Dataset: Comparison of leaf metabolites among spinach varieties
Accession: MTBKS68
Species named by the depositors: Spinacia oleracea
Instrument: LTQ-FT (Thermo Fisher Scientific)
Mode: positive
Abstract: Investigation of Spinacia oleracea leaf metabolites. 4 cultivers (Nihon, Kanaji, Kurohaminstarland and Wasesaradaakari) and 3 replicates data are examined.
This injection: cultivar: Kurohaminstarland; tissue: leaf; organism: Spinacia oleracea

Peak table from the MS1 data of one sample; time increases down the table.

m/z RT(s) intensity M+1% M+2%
236.184 1469 3.3e4 - -
142.098 1469 2.7e4 - -
1071.466 1469 2.1e4 54 -
224.185 1469 1.8e4 - -
376.031 1469 1.5e4 - -
174.371 1469 1.5e4 - -
380.023 1469 6.5e3 - -
523.078 1470 1.8e4 - -
394.327 1470 1.1e4 - -
523.044 1470 5.0e3 - -
262.056 1472 3.6e4 - -
381.035 1472 1.6e4 - -
382.029 1478 1.3e4 - -
610.266 1478 4.0e3 - -
810.399 1482 1.5e4 - -
1029.428 1486 1.9e4 - -
541.281 1486 1.6e4 - -
198.185 1486 1.2e4 - -
731.297 1488 2.0e4 91 -
553.260 1488 1.1e4 - -
266.228 1488 4.5e3 - -
609.262 1490 1.3e4 - -
627.256 1490 1.0e4 - -
391.284 1490 8.4e3 - -
378.042 1490 5.8e3 - -
236.184 1492 3.0e4 - -
731.464 1492 2.0e4 66 -
810.433 1492 8.5e3 - -
1028.928 1494 1.1e4 171 -
377.041 1496 4.3e4 - -
339.649 1496 3.5e4 - -
224.185 1496 1.5e4 - -
198.185 1496 1.3e4 - -
379.639 1497 4.1e4 - -
696.323 1497 1.5e4 - -
339.644 1497 1.2e4 - -
394.343 1497 8.3e3 - -
680.324 1497 6.4e3 - -
142.097 1499 2.6e4 - -
188.020 1499 1.1e4 - -
1110.569 1502 9.5e3 - -
304.641 1502 7.4e3 - -
1029.094 1503 1.7e4 103 -
811.382 1503 8.4e3 - -
812.420 1503 6.4e3 - -
1110.424 1505 1.2e4 - -
1119.724 1507 2.0e4 - -
627.112 1507 1.3e4 - -
377.041 1509 4.1e4 - -
1029.761 1509 1.4e4 - -
236.184 1511 2.8e4 - -
541.280 1511 1.4e4 - -
693.276 1511 1.3e4 - -
1110.713 1512 1.6e4 - -
224.185 1512 1.4e4 - -
143.118 1512 8.2e3 - -
771.400 1515 1.7e4 - -
612.207 1516 1.5e4 - -
537.149 1518 4.1e4 - -
1111.186 1518 2.9e4 - -
179.041 1518 2.4e4 - -
537.168 1518 9.0e3 - -
268.557 1520 3.5e4 41 -
1090.267 1520 3.4e4 56 -
179.043 1520 2.9e4 - -
142.098 1520 2.6e4 - -
1078.472 1520 1.9e4 96 -
179.042 1520 1.9e4 - -
536.622 1520 1.7e4 - -
538.110 1522 4.1e4 - -
266.232 1522 4.0e4 - -
236.184 1522 3.3e4 - -
269.067 1522 5.8e3 - -
142.097 1523 3.1e4 - -
349.579 1523 2.2e4 - -
1495.700 1523 1.7e4 - -
249.206 1523 1.7e4 - -
553.261 1525 1.4e4 - -
809.395 1528 1.6e4 - -
239.212 1530 6.1e3 - -
706.724 1531 1.1e4 - -
224.185 1533 1.3e4 - -
266.232 1535 3.9e4 - -
324.207 1535 7.1e3 - -
609.263 1537 1.3e4 - -
706.634 1537 1.1e4 - -
812.416 1537 7.3e3 - -
188.017 1537 5.4e3 - -
1029.093 1539 1.1e4 - -
380.037 1539 3.7e3 - -
304.641 1542 7.4e3 - -
188.020 1542 7.4e3 - -
378.042 1542 6.4e3 - -
377.032 1542 4.4e3 - -
706.542 1544 1.6e4 - -
810.934 1546 9.7e3 - -
707.166 1550 1.2e4 - -
188.019 1552 7.8e3 - -
376.045 1552 4.8e3 - -
718.287 1555 3.8e4 - -
377.041 1555 3.6e4 - -
1119.521 1555 1.4e4 - -
812.416 1555 1.3e4 - -
361.091 1555 6.2e3 - -
266.232 1557 3.4e4 - -
142.097 1557 3.0e4 - -
236.184 1557 2.9e4 - -
649.427 1557 1.5e4 - -
1495.706 1557 1.2e4 - -
304.637 1557 3.8e3 - -
714.569 1559 1.6e4 - -
706.452 1559 1.3e4 - -
811.381 1559 7.2e3 - -
469.353 1561 2.2e4 - -
249.206 1561 1.7e4 - -
394.326 1561 1.1e4 - -
377.041 1563 3.9e4 - -
1020.096 1563 2.1e4 - -
1265.576 1563 1.9e4 - -
541.281 1563 1.7e4 - -
793.633 1563 1.6e4 - -
714.670 1563 1.4e4 - -
380.023 1563 6.5e3 - -
714.269 1565 3.8e4 - -
714.470 1565 3.1e4 - -
811.918 1565 2.2e4 - -
1020.240 1565 2.0e4 - -
892.585 1565 1.6e4 - -
1019.953 1565 1.3e4 - -
714.067 1565 1.3e4 - -
266.232 1568 4.1e4 - -
793.521 1568 2.6e4 - -
793.410 1568 1.9e4 - -
892.836 1568 1.2e4 - -
649.792 1568 1.1e4 - -
892.461 1570 1.3e4 - -
609.299 1570 9.3e3 - -
1019.811 1572 1.3e4 - -
793.743 1574 1.6e4 - -
707.067 1574 1.4e4 - -
893.086 1574 1.4e4 - -
188.019 1574 1.1e4 - -
609.262 1574 1.0e4 - -
470.357 1574 8.8e3 - -
797.431 1576 3.3e4 - -
1263.562 1576 2.2e4 62 -
793.967 1576 9.9e3 - -
714.370 1578 2.3e4 - -
892.956 1578 1.2e4 - -
391.284 1578 1.2e4 - -
610.267 1578 6.6e3 - -
189.018 1578 4.6e3 - -
236.184 1582 3.1e4 - -
892.710 1582 1.8e4 - -
649.337 1582 1.4e4 - -
825.426 1584 2.5e4 - -
224.185 1586 3.7e4 - -
1103.525 1586 3.1e4 - -
664.790 1586 3.0e4 - -
652.266 1586 2.9e4 - -
142.097 1586 2.8e4 - -
957.468 1586 2.7e4 - -
249.206 1586 1.7e4 - -
649.394 1586 1.1e4 - -
266.232 1589 3.7e4 16 -
714.169 1591 2.3e4 - -
1495.687 1591 1.3e4 - -
610.211 1591 1.2e4 - -
207.159 1593 1.9e4 - -
987.478 1593 1.6e4 - -
810.898 1593 1.3e4 - -
607.262 1596 1.3e4 - -
188.019 1598 8.4e3 - -
189.017 1600 6.1e3 - -
541.281 1603 1.7e4 - -
504.340 1603 7.3e3 - -
236.184 1605 3.0e4 - -
1384.633 1605 2.9e4 - -
224.185 1608 1.9e4 - -
266.232 1612 4.0e4 - -
825.372 1612 1.4e4 - -
609.264 1612 1.2e4 - -
188.019 1612 8.6e3 - -
1235.567 1614 3.5e4 71 -
1103.525 1614 2.1e4 - -
1018.449 1614 2.1e4 - -
957.468 1614 1.9e4 - -
469.353 1614 1.9e4 - -
839.351 1614 1.1e4 - -
235.165 1614 5.8e3 - -
380.039 1614 5.6e3 - -
260.541 1618 1.6e4 - -
382.028 1618 9.7e3 - -
280.248 1618 7.1e3 - -
1075.528 1621 7.0e3 - -
260.550 1623 4.0e4 - -
260.548 1623 3.7e4 - -
260.544 1623 3.4e4 - -
142.097 1623 2.9e4 - -
394.341 1623 8.6e3 - -
759.401 1625 3.8e4 - -
540.065 1625 3.2e4 50 -
362.076 1625 1.8e4 - -
198.185 1625 1.1e4 - -
520.591 1625 1.1e4 - -
1129.364 1626 2.1e4 81 -
173.699 1626 2.1e4 - -
224.185 1626 2.0e4 - -
266.232 1630 4.0e4 - -
381.035 1630 1.6e4 - -
795.415 1631 3.8e4 - -
143.118 1631 7.3e3 - -
487.341 1634 2.0e4 - -
809.394 1634 1.6e4 - -
249.206 1634 1.5e4 - -
142.097 1636 2.4e4 - -
504.340 1636 1.9e4 - -
610.210 1636 1.0e4 - -
457.331 1636 9.6e3 - -
812.377 1636 5.7e3 - -
1120.723 1638 6.7e3 - -
637.261 1640 3.0e4 76 -
142.097 1640 1.7e4 - -
661.357 1640 1.4e4 - -
394.330 1640 1.1e4 - -
810.398 1640 9.1e3 - -
1089.509 1642 2.0e4 - -
649.786 1642 1.5e4 - -
828.437 1642 9.2e3 - -
376.034 1647 3.3e4 - -
188.019 1647 8.9e3 - -
649.394 1649 3.8e4 - -
236.184 1649 3.3e4 - -
781.435 1649 3.2e4 - -
249.206 1651 1.8e4 - -
189.018 1651 5.9e3 - -
825.426 1654 4.3e4 40 -
612.267 1654 3.6e4 48 -
591.753 1654 3.5e4 - -
971.483 1654 3.1e4 - -
609.261 1654 8.6e3 50 -
609.263 1656 9.9e3 44 -
266.232 1658 3.2e4 - -
913.478 1661 3.5e4 - -
142.097 1661 2.9e4 - -
650.397 1661 1.4e4 - -
607.264 1661 8.8e3 - -
469.353 1663 1.8e4 - -
1324.614 1665 4.0e4 - -
839.369 1665 2.3e4 - -
532.703 1669 2.9e4 - -
188.019 1669 9.5e3 - -
224.185 1674 1.9e4 - -
374.159 1676 3.7e4 - -
266.232 1680 4.1e4 - -
142.097 1680 3.1e4 - -
267.552 1680 2.8e4 - -
267.550 1680 2.2e4 - -
267.556 1680 2.1e4 - -
267.558 1680 2.0e4 - -
1144.381 1680 1.8e4 - -
554.081 1680 1.7e4 - -
348.571 1680 1.5e4 - -
1077.966 1682 1.5e4 - -
394.323 1682 9.3e3 - -
382.029 1683 1.2e4 - -
823.358 1683 6.5e3 - -
236.184 1685 3.6e4 - -
593.113 1685 2.7e4 - -
990.422 1685 5.9e3 - -
971.397 1688 2.8e4 43 -
525.714 1688 2.7e4 58 -
809.359 1688 1.6e4 - -
394.329 1688 1.1e4 - -
988.422 1690 1.3e4 - -
142.097 1692 2.7e4 - -
971.425 1692 2.3e4 - -
988.450 1692 1.7e4 - -
971.475 1692 1.0e4 - -
609.299 1692 7.2e3 - -
304.641 1692 6.9e3 - -
377.041 1694 4.0e4 - -
729.390 1694 9.8e3 - -
469.353 1696 2.2e4 - -
541.281 1696 1.3e4 - -
470.356 1696 1.2e4 - -
553.261 1696 5.1e3 - -
810.899 1701 1.1e4 - -
236.184 1705 3.2e4 - -
379.038 1707 2.6e4 - -
810.433 1707 8.0e3 - -
188.019 1710 1.3e4 - -
1277.574 1712 3.8e4 - -
377.041 1715 3.8e4 - -
679.368 1715 2.8e4 - -
235.165 1715 8.9e3 - -
377.033 1715 7.3e3 - -
1145.535 1717 3.9e4 37 -
1013.494 1717 2.4e4 - -
673.271 1717 1.9e4 - -
249.206 1717 1.7e4 - -
999.478 1717 1.1e4 - -
394.343 1717 7.7e3 - -
380.023 1717 7.7e3 - -
381.035 1720 1.5e4 - -
235.182 1720 1.1e4 - -
188.018 1720 9.2e3 - -
781.436 1722 3.7e4 - -
266.232 1722 3.7e4 - -
376.029 1725 2.0e4 - -
1277.577 1727 2.1e4 - -
540.934 1727 4.8e3 - -
932.493 1730 2.5e4 - -
469.352 1730 2.0e4 - -
932.779 1732 2.3e4 - -
932.636 1732 2.2e4 - -
1088.074 1732 9.0e3 - -
198.185 1732 8.1e3 - -
189.018 1732 6.6e3 - -
1175.545 1734 3.1e4 64 -
142.097 1734 2.8e4 - -
1087.572 1734 1.5e4 - -
188.019 1734 9.7e3 - -
539.621 1734 9.6e3 - -
207.159 1734 9.2e3 - -
932.350 1738 1.9e4 - -
1087.406 1738 1.2e4 - -
969.431 1740 4.3e4 74 15
377.032 1740 4.6e3 - -
607.128 1743 3.2e4 - -
969.382 1743 4.8e3 - -
1103.699 1745 1.0e4 - -
266.232 1747 3.4e4 - -
551.350 1747 9.8e3 - -
280.248 1749 7.2e3 - -
810.446 1749 4.2e3 111 -
377.041 1751 4.1e4 - -
649.394 1751 3.6e4 42 -
811.446 1751 2.0e4 - -
812.418 1751 5.4e3 - -
347.075 1753 3.6e4 - -
188.019 1756 8.5e3 - -
970.463 1758 3.5e4 63 -
791.384 1758 3.1e4 - -
198.185 1758 8.9e3 - -
188.020 1758 3.1e3 - -
810.933 1759 8.4e3 - -
377.041 1761 4.3e4 - -
235.165 1763 7.6e3 - -
143.118 1763 6.2e3 - -
988.473 1765 3.6e4 56 -
971.447 1765 2.7e4 58 -
525.714 1765 9.6e3 - -
610.261 1765 5.5e3 - -
809.359 1770 5.5e3 - -
266.232 1772 3.3e4 - -
189.017 1772 6.6e3 - -
971.394 1772 3.5e3 - -
609.260 1774 1.1e4 - -
1120.727 1774 9.1e3 - -
391.284 1774 8.0e3 - -
1162.562 1776 4.2e4 - -
1145.535 1776 4.0e4 65 -
609.264 1776 1.5e4 - -
249.206 1778 1.5e4 - -
376.042 1780 1.6e4 - -
974.531 1782 2.7e4 - -
198.185 1782 9.5e3 - -
224.185 1785 1.5e4 - -
142.097 1787 2.0e4 - -
381.035 1787 1.5e4 - -
324.207 1787 6.9e3 - -
405.208 1787 6.4e3 - -
377.041 1789 4.0e4 - -
765.441 1789 2.3e4 - -
503.737 1789 2.0e4 - -
692.964 1789 1.5e4 - -
142.096 1789 5.0e3 - -
236.184 1790 3.1e4 - -
612.207 1790 1.6e4 - -
394.321 1790 9.2e3 - -
810.952 1790 8.6e3 - -
540.934 1790 6.1e3 - -
235.182 1792 1.3e4 - -
808.624 1792 1.3e4 - -
224.185 1792 1.1e4 - -
1294.603 1794 4.1e4 55 -
1145.535 1794 3.0e4 - -
678.779 1794 2.7e4 - -
670.791 1794 1.4e4 - -
188.019 1794 9.4e3 - -
377.041 1800 3.8e4 - -
266.232 1800 3.3e4 - -
969.144 1802 3.0e4 48 -
969.747 1802 2.9e4 - -
379.038 1802 2.7e4 - -
236.184 1804 3.3e4 - -
469.353 1804 2.8e4 - -
807.623 1804 1.7e4 - -
415.197 1804 1.2e4 - -
